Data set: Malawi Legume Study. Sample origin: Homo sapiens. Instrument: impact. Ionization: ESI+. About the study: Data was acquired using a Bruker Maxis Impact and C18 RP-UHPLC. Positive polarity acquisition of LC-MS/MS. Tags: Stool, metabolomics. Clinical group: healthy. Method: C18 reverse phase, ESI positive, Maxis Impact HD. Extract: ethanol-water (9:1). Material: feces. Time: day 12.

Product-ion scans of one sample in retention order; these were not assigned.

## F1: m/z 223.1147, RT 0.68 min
117.0561 2
118.0324 3
118.9234 4
119.0729 9
120.0808 20
143.0753 3
145.0278 4
149.0601 3
158.0690 5
158.0979 10
159.1000 4
159.9699 3
162.1673 4
170.9632 2
171.0294 2
176.0286 3
176.0715 3
176.1079 100
177.1091 15
180.9473 3
199.0284 3
200.9752 4

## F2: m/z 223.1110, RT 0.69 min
84.9600 3
100.9835 4
103.0507 4
115.0396 2
115.0591 4
116.0042 6
118.9203 3
119.0716 18
120.0779 16
147.1146 3
148.0800 9
149.0225 3
150.1538 3
158.0939 16
159.9694 3
163.1083 3
176.1061 100
177.1100 3
179.1385 3
189.0855 3
198.9707 5
223.1104 5

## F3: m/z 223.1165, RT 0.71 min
79.0538 4
117.0680 3
119.0725 20
120.0791 21
130.0654 3
131.0709 3
136.9304 3
143.0724 4
152.1420 3
155.9713 4
158.0959 34
172.9527 3
176.1071 100
176.9386 4
177.0484 3
177.1131 11
188.9558 5
194.0421 5
206.9757 5
215.0170 4

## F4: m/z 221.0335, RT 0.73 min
105.0342 6
107.0475 12
119.0716 7
120.0808 5
129.0678 11
132.0779 5
134.0941 6
136.1138 6
143.0750 11
148.1107 4
158.1018 10
159.0973 5
161.1279 6
176.0781 5
176.1064 100
177.1102 9
178.9952 8
204.0753 4
216.9641 5
221.0370 4

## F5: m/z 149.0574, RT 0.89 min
78.9958 4
89.0595 8
102.0532 4
105.0341 27
106.0358 2
121.0311 6
122.0173 5
130.0474 3
132.0009 4
132.0676 3
138.0283 8
149.0599 100

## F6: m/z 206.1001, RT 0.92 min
105.0340 5
118.0661 9
132.0824 4
143.0723 5
144.0789 13
146.0599 36
147.0636 5
159.0935 7
170.0621 4
188.0703 100
189.0764 10

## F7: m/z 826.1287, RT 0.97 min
188.0033 5
188.0697 33
203.0524 22
205.0998 21
260.9511 6
371.0608 5
437.5116 5
446.0187 5
475.9981 5
482.8695 5
508.3972 5
551.3591 5
565.4848 5
581.0874 4
587.7898 4
611.6649 5
621.9358 8
622.0281 100
623.0186 15
624.0250 6
644.0121 12
662.9894 5

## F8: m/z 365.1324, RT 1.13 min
98.9761 5
158.9135 10
207.0411 6
209.0590 10
216.9331 6
233.0756 6
311.0697 8
313.1534 5
325.0121 5
334.6577 8
344.3602 7
355.2076 13
361.2288 5
363.1562 6
365.1367 100

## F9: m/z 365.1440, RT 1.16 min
117.9988 51
120.0836 54
126.0395 89
150.9678 49
182.1290 54
235.0209 100
249.1393 62
256.9804 49
260.8329 57
275.1606 65
283.0386 62
286.9131 49
302.1446 51
319.1576 51
337.1700 54
338.2147 89
346.3876 76
347.3229 57
355.2276 97
357.2303 43
359.1671 65

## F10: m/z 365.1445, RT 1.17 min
131.0002 60
207.1047 71
209.1254 46
209.9814 86
216.9856 46
230.0807 57
235.1196 80
243.1005 66
290.9246 51
297.0113 60
309.2068 74
312.8640 100
319.1992 60
335.9593 69
355.2209 51
363.2111 46

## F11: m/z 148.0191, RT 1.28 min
86.9653 19
98.9605 20
105.0332 100
124.0115 18
129.9816 30
130.0874 38
148.0161 20

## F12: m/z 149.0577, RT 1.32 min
84.9590 5
89.9384 3
98.9935 6
105.0347 24
115.9825 3
121.9675 4
131.0465 4
137.9989 6
139.0068 3
139.0514 7
149.0608 100

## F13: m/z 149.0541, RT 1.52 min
95.0486 31
98.9857 25
105.0319 100
122.0168 25
128.0094 21
130.0833 21

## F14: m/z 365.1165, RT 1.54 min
85.0252 43
149.0603 39
167.0275 57
167.1193 28
177.0129 34
217.1188 41
219.0814 30
239.0851 41
251.9830 28
252.0241 57
337.1729 26
337.2143 100
343.3647 41
345.2269 26
351.0327 39
360.9243 74

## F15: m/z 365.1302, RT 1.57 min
128.9867 5
139.1110 7
173.0791 4
175.0349 6
184.0045 4
201.9944 6
215.0524 8
218.0165 5
248.9154 8
256.9819 5
269.0341 6
272.1692 6
273.1424 4
283.1613 7
295.0485 4
308.9044 5
323.9644 6
328.0235 7
329.0497 4
334.9474 6
338.2357 10
365.1344 100

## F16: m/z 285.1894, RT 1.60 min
84.0838 7
86.0676 8
111.0727 5
116.0677 8
127.1004 7
142.1219 100
143.1205 8
165.0137 7
173.0977 8
189.1672 8
194.2209 8
198.9473 11
217.0438 8
221.0355 6
224.0305 9
226.1165 5
231.1723 8
238.0431 6
249.0691 11
261.9875 10
276.0890 9
282.0341 6

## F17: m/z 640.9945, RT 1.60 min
165.9821 86
168.0053 60
204.0922 100
277.7500 69
297.0284 64
317.9470 67
329.1175 71
334.9401 57
371.0650 67
398.9762 74
408.9521 79
411.0069 71
419.2284 69
449.5112 76
450.0885 55
454.4261 57
467.9523 74
482.8279 64
510.4854 69
538.9156 57
547.0070 74
553.0759 55

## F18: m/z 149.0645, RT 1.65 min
99.0014 23
99.0465 32
100.0251 21
105.0319 100
106.9650 20
117.0550 21
122.0217 20
130.0083 30
132.0022 92
133.9950 27
134.9340 25
138.0450 37
144.9833 18

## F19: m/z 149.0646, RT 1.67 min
85.0314 41
104.0079 26
105.0329 100
130.0879 26
132.0033 31

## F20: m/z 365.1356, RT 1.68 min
112.1027 6
133.0981 6
135.0000 8
146.0480 8
151.9929 8
177.0089 8
180.1859 11
201.0084 6
215.0709 5
243.0975 6
260.1277 6
266.0082 7
275.1610 5
289.9875 6
292.9226 6
293.1602 8
306.8761 5
336.0181 8
337.2140 6
339.2383 10
341.2285 8
365.1333 100

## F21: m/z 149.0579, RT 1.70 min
95.0501 7
105.0339 23
106.0334 6
107.0217 9
124.0241 7
130.0861 7
133.0478 4
134.0372 10
149.0604 100

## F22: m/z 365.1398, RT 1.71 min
139.0785 6
152.0553 7
183.0719 4
232.0100 7
256.8999 7
265.0143 5
278.0019 7
280.0919 5
288.0124 6
293.0413 8
294.9208 5
295.0224 6
313.2028 8
316.8900 5
318.1837 6
318.9361 8
345.8249 7
363.1843 6
363.2272 10
365.1359 100

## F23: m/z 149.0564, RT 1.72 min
81.0322 5
90.0174 6
105.0130 8
105.0336 34
130.0050 4
131.9785 4
132.0015 9
149.0590 100

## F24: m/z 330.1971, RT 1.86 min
86.0985 5
87.1057 6
105.0340 16
123.0546 6
126.0550 8
128.0263 5
128.1087 5
149.0351 10
149.0602 100
150.0630 15
156.0773 9
169.1288 5
175.0558 5
185.1646 5
187.0080 6
211.1492 6
249.0079 6
266.0672 6
271.1845 6
292.1676 6
315.1261 5
323.0398 5

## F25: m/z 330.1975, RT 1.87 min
86.0965 13
99.0597 3
145.0502 4
149.0590 100
150.0632 12
155.0455 3
155.1553 3
156.0759 10
183.1446 6
184.1498 3
188.1778 4
197.1207 3
209.0391 3
211.1445 14
212.1493 3
227.0690 3
239.9586 4
246.0854 4
274.1339 4
312.1932 5
328.1836 4
330.1961 3

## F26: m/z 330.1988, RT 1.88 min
86.0988 22
98.0588 16
110.0764 6
126.0548 15
149.0596 100
150.0666 8
156.0774 53
183.1465 41
184.1494 6
197.0476 6
209.0299 7
211.1440 11
213.1251 6
250.0488 9
255.1432 15
265.0549 6
273.2820 9
274.1584 60
312.1882 7
321.2439 7
328.1505 7
330.1992 20

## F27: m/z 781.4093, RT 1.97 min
138.0591 9
168.0655 8
171.1158 20
181.0688 8
187.1062 65
199.1039 10
229.1134 10
271.9384 10
310.1418 9
338.0434 9
340.1033 9
355.1938 31
367.2001 22
445.1993 10
466.2105 12
553.2947 20
573.5598 9
598.1422 10
649.9534 9
739.2260 10
745.1373 9
781.4051 100

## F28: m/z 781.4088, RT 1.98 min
141.1024 4
169.1008 12
171.1119 5
181.0978 7
187.1094 37
199.1091 12
201.1228 5
226.1181 4
253.1432 4
326.1780 7
355.1969 26
356.2150 5
367.1941 10
425.0876 5
440.1773 5
470.7216 5
478.1805 4
509.2478 4
553.2986 12
554.3014 4
622.0336 8
781.4095 100

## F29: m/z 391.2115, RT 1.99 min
136.9289 9
139.1172 11
156.0740 9
161.0761 12
187.0279 9
187.1069 100
201.1264 10
205.0194 9
213.0421 11
215.0166 9
216.0896 13
229.1118 16
246.9900 9
255.0646 10
277.1319 11
326.1329 11
341.1951 9
357.1064 9
363.3193 10
367.1988 28
371.1488 9
391.2076 11

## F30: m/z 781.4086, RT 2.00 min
171.1078 4
187.1084 34
199.1041 7
248.1374 5
355.1949 23
367.1898 9
407.2292 5
421.0420 4
453.4790 4
468.1266 4
470.3780 4
480.3195 5
551.2075 9
553.2443 6
553.2955 22
595.3287 5
645.2264 5
661.8312 4
679.0318 4
729.1829 5
763.3970 5
781.4122 100

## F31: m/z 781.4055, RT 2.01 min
142.0955 8
167.1098 7
171.1154 6
181.0988 11
187.1093 25
201.1212 10
229.1229 10
230.9395 7
355.2073 13
356.2031 11
367.1912 21
408.3655 6
427.2198 8
460.7902 8
469.4914 9
470.2692 7
553.3020 19
595.3156 14
615.2423 7
644.0065 9
738.9785 9
781.4096 100

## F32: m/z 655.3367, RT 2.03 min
138.0553 17
143.0298 7
221.9867 7
224.0969 7
235.0701 6
240.1717 7
251.0676 10
251.1095 7
265.0838 11
312.1899 10
337.1031 30
338.1079 58
339.1065 8
366.0471 7
385.2063 44
386.2094 8
420.1853 9
429.0497 7
449.2309 13
500.0233 7
626.3057 13
655.3295 100

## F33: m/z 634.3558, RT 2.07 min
181.0997 14
208.1067 11
209.0946 9
215.1410 32
232.0772 8
242.8863 9
260.1386 9
306.1462 16
313.2030 14
314.1344 10
315.1938 10
337.1077 18
409.2395 51
414.6544 11
421.9318 9
455.0886 9
468.1223 9
616.3349 17
617.3272 14
627.5865 19
627.9930 8
634.3575 100

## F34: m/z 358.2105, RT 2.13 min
98.0569 4
118.0926 4
126.0555 18
127.0255 5
142.1230 100
143.1251 18
156.0783 22
157.0817 6
158.9848 4
163.0737 17
166.1006 4
195.1145 4
218.0752 7
230.0430 5
255.1476 5
274.1571 16
287.1613 5
294.1910 4
312.1926 9
352.2033 5
352.2204 5
358.2105 18

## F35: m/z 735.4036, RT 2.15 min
141.1062 6
169.1006 17
259.0053 7
266.1550 16
274.1453 14
356.1021 6
361.9733 7
365.2130 9
366.1450 6
371.1920 50
372.1912 11
445.1024 6
526.5640 6
533.2519 6
569.0417 6
571.9297 6
599.1031 6
618.8686 6
626.6644 6
644.0187 10
726.6611 6
735.3969 100

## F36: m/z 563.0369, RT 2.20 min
98.0607 11
186.0737 8
204.0902 9
231.7734 10
249.9989 9
257.0562 8
271.0312 12
292.0105 9
293.0122 100
294.0104 12
311.0155 11
314.9987 9
323.1755 9
343.1138 9
344.9980 11
363.0088 13
364.1323 10
416.1786 8
499.8365 10
511.0934 10
518.7864 11
522.6147 9

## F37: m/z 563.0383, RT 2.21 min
137.0541 5
138.0547 5
204.0900 6
253.9308 5
271.0312 6
273.0266 5
282.0193 5
291.1187 5
293.0140 100
294.0182 14
295.0254 7
311.0038 5
337.0955 6
349.3875 15
363.0108 10
428.9426 5
437.1103 5
455.4923 6
474.4364 9
513.1631 6
559.8559 5
560.2004 5

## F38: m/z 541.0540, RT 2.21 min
108.0458 5
156.0114 79
195.9948 6
210.0753 6
218.0614 8
227.0691 6
244.1234 6
258.9851 7
270.9799 10
271.0327 100
272.0345 12
273.0342 6
275.0211 6
293.0018 6
314.9987 6
317.0072 6
326.9753 6
396.9873 6
456.9889 6
474.1361 7
476.5056 7
508.4475 7

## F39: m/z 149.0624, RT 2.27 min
77.0372 3
95.0480 5
105.0329 12
106.0355 4
136.0452 5
149.0609 100

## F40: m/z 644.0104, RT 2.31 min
149.0580 4
213.0930 4
218.0619 4
274.0899 6
287.9521 4
299.9817 4
329.1680 4
356.4344 4
356.9998 4
415.0216 4
418.8510 4
472.4284 5
497.5592 4
508.5986 4
531.2730 4
539.4651 6
588.4633 4
602.0486 8
609.0067 4
641.0002 12
641.5013 5
644.0115 100

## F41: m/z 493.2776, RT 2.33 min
117.0322 9
117.0634 9
150.9396 10
169.1003 10
170.9703 10
190.0779 10
215.0213 13
251.0741 16
258.0781 11
263.0834 14
265.0784 13
317.9573 13
348.1227 16
358.9913 11
375.1615 9
420.2132 11
424.0039 11
451.1324 10
461.0963 13
464.2639 10
491.2044 12
493.2748 100

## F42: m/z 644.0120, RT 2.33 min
143.9250 6
203.1092 6
213.1194 8
221.0398 8
259.1400 7
289.0409 8
326.0745 9
329.1530 8
428.2052 6
455.0078 11
455.9919 10
485.7975 6
521.0341 7
527.1840 8
555.2231 6
562.2551 7
585.4925 7
587.2629 9
613.0281 10
640.9883 7
641.0372 9
644.0087 100

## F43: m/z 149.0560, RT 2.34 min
95.0471 3
98.9852 3
104.0094 4
105.0133 4
105.0340 15
122.0229 3
123.0921 4
126.9698 4
131.9755 3
149.0600 100

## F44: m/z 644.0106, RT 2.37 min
138.0519 13
198.1159 6
212.1061 6
229.9540 6
242.2848 6
262.9748 7
310.1899 7
316.3429 10
341.1493 6
341.1862 6
411.9555 7
421.4909 8
429.1037 7
449.1336 8
483.3753 6
510.0027 6
522.9989 6
580.5822 8
602.0169 15
641.0157 10
641.5101 11
644.0088 100

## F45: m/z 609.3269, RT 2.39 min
126.0543 8
127.0862 16
150.0912 10
155.0828 30
156.0869 10
163.0375 9
169.1336 12
171.1157 11
199.1054 15
227.1049 10
256.8985 9
262.9156 9
289.9421 11
290.9757 9
337.0988 19
362.8589 9
386.1356 9
442.4767 9
520.6413 9
560.6308 10
606.8198 12
609.3224 100

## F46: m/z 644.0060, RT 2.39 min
192.8874 6
213.1160 8
249.0122 6
338.0992 6
390.0392 6
443.0779 6
448.0462 7
456.0699 6
463.8484 9
467.1703 6
474.2454 9
479.0240 7
501.0896 6
523.1777 6
555.1508 6
571.5589 7
579.5005 8
602.0231 8
603.0207 6
632.4845 6
640.9929 10
644.0066 100

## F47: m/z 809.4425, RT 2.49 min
141.1062 6
171.1115 15
181.0983 12
199.1080 20
200.1078 6
213.1264 9
215.1409 37
229.1211 9
278.1525 18
286.1726 6
351.4286 6
367.2033 15
368.2022 6
383.2219 17
544.9957 7
581.3255 15
595.3277 7
603.2034 7
644.0210 6
704.2675 10
706.8943 6
809.4422 100

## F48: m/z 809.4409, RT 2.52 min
141.1049 7
169.0954 12
171.1091 6
181.0978 7
199.1073 19
213.1231 24
215.0962 7
215.1391 53
216.1317 7
218.0953 4
229.1143 5
327.1689 6
328.1552 7
339.2053 6
367.2006 14
368.2054 6
383.2378 25
384.2279 5
577.3106 9
581.3304 15
644.0225 8
809.4435 100

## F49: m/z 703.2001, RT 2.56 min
138.0559 18
162.0557 100
168.0681 12
190.0479 25
213.1149 10
216.0352 8
270.0756 9
275.0005 7
287.0591 9
291.9998 7
294.1797 9
299.1513 10
316.0815 17
334.0943 8
366.1384 12
643.9976 23
659.6899 7
667.1706 8
685.1854 8
696.0294 8
701.2063 7
703.1969 40

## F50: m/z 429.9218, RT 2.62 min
86.0973 100
98.0596 52
110.0743 20
124.1145 20
156.0762 87
157.0797 27
166.0583 29
167.1141 22
183.1515 45
195.1121 22
196.1156 32
197.1260 31
211.1422 80
294.1828 24
300.1847 21
312.1903 24
314.1851 45
321.1919 68
352.1973 29
391.2285 36
391.8885 59
429.9184 30

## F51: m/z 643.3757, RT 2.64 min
117.0595 27
156.0768 52
163.0466 22
211.1226 28
254.9365 23
263.0649 23
292.2110 30
402.0058 25
415.9708 22
454.0851 26
503.1218 24
530.3035 26
532.0171 23
565.9731 27
586.8281 27
587.8508 26
617.1282 22
623.9705 23
637.7448 25
641.0000 31
641.4129 23
643.3668 100

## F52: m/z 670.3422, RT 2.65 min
126.0566 13
138.0556 26
144.0646 7
199.0831 7
204.0881 100
215.1374 7
249.0777 6
337.1071 6
367.2903 6
373.0348 7
453.5494 7
456.1895 6
528.9848 6
532.5038 6
546.3167 8
565.9493 6
570.2485 7
598.5792 7
622.0305 30
625.6226 6
637.2673 8
668.3732 10

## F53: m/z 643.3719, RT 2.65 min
195.0347 41
195.1124 37
237.1344 38
251.9667 36
280.1667 45
331.1674 45
337.1014 69
394.9602 36
406.9674 38
416.0647 41
453.5232 36
454.2021 36
501.9260 37
502.3279 38
553.5976 48
554.5667 36
559.6216 36
574.9941 47
582.0276 40
602.0257 44
630.0809 47
643.3807 100

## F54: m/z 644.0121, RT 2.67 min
138.0475 6
179.0086 5
184.1587 7
195.0660 5
203.0818 5
212.1453 5
266.8104 5
267.0533 7
268.9285 7
315.1274 7
348.1038 6
380.3697 7
490.1732 5
490.7843 6
546.3141 8
574.7291 5
586.8644 5
608.7763 6
628.5419 6
640.9932 5
641.2233 9
644.0103 100

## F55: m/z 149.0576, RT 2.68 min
96.0526 3
105.0335 25
123.0789 4
125.0447 3
127.1092 4
128.9947 4
131.0608 4
149.0600 100

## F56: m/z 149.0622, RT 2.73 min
77.0326 4
105.0319 30
106.0816 4
109.0532 5
149.0607 100

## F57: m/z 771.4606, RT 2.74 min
187.1459 13
199.1058 11
215.1323 9
216.0978 8
217.0625 9
294.1539 8
294.1841 9
312.1940 20
313.1114 9
425.2768 11
426.2310 9
452.4727 11
452.9730 11
461.2251 9
490.1554 11
545.2920 37
546.2985 16
673.1747 10
675.9360 9
767.6973 9
768.3956 9
771.4579 100

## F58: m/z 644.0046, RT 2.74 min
101.0704 7
156.0771 9
165.1038 8
204.0869 8
229.1579 9
253.1221 7
300.1614 11
329.9450 9
378.9446 8
433.8827 8
485.1565 9
498.7098 10
503.7427 9
504.6788 10
506.0408 10
575.6484 12
577.9393 9
620.9905 9
622.0312 9
640.9907 17
641.5005 9
644.0132 100

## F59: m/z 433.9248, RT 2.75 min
86.0940 28
110.0674 29
119.0502 50
126.0539 33
147.0445 100
156.0739 42
183.1503 84
195.1162 28
204.1040 88
211.1428 46
213.1380 18
221.1292 18
245.9430 19
255.1471 21
275.1767 16
292.2002 54
321.1918 26
321.6985 20
396.2285 47
403.2535 17
416.8573 18
433.9274 21

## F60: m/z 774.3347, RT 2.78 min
158.0978 9
181.0956 12
186.0711 8
215.1428 9
217.1043 8
219.0271 9
233.8626 12
433.0744 8
436.9527 9
457.9923 10
460.2200 100
461.2257 46
462.2426 11
495.0056 12
507.3078 11
540.6975 8
575.2363 8
622.0442 13
754.3792 9
761.2301 8
771.4737 13
772.4653 17
